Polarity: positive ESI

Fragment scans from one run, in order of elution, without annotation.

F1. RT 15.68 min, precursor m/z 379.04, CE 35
- strong, 25-100%: 310.07 / 310.94

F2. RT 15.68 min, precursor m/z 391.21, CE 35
- weak, 0-25%: 129.11 / 167.10 / 213.04 / 226.21 / 278.81 / 285.19 / 299.31 / 337.33 / 359.07 / 373.09 / 382.42
- strong, 25-100%: 149.16 / 244.27 / 326.23

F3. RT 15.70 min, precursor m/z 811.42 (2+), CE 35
- weak, 0-25%: 666.40 / 680.99 / 722.73 / 723.54 / 788.62 / 793.23 / 793.96 / 1066.42 / 1164.52 / 1165.52 / 1166.52 / 1222.51
- strong, 25-100%: 680.22 / 736.89

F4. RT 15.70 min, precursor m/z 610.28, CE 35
- weak, 0-25%: 195.18 / 236.22 / 365.22 / 366.25 / 368.17 / 369.11 / 436.23 / 437.20 / 577.32
- strong, 25-100%: 397.26 / 398.24 / 448.23 / 449.23 / 578.23

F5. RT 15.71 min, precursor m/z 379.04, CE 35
- strong, 25-100%: 310.06 / 310.95

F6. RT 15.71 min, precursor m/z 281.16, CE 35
- weak, 0-25%: 120.12 / 135.72 / 136.35 / 194.17 / 200.24 / 237.14 / 245.17 / 249.48 / 250.16 / 262.67 / 263.28 / 265.14 / 272.12
- strong, 25-100%: 162.16

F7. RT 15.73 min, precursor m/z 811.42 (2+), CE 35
- weak, 0-25%: 666.21 / 679.92 / 722.73 / 728.24 / 788.31 / 788.94 / 793.55 / 1066.46 / 1164.46 / 1165.57 / 1222.43
- strong, 25-100%: 680.53 / 736.77 / 737.53

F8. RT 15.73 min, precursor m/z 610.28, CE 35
- weak, 0-25%: 195.19 / 196.14 / 236.20 / 365.20 / 366.29 / 368.29 / 369.25 / 436.31 / 437.26
- strong, 25-100%: 397.18 / 398.21 / 448.19 / 449.22 / 578.29

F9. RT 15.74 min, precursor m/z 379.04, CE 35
- strong, 25-100%: 309.97 / 310.96

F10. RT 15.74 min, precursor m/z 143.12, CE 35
- weak, 0-25%: 71.38 / 97.24 / 99.02 / 102.24 / 115.13 / 122.01 / 122.78 / 134.20
- strong, 25-100%: 125.17

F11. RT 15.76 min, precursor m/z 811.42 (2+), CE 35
- weak, 0-25%: 666.25 / 679.90 / 722.73 / 728.05 / 788.44 / 793.75 / 1066.43 / 1164.51 / 1165.46 / 1166.55 / 1221.61 / 1222.56
- strong, 25-100%: 680.54 / 736.94

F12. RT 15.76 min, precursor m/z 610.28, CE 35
- weak, 0-25%: 195.19 / 196.21 / 236.18 / 365.17 / 366.32 / 369.21 / 436.16 / 437.24 / 577.32
- strong, 25-100%: 397.20 / 398.31 / 448.17 / 449.18 / 578.23
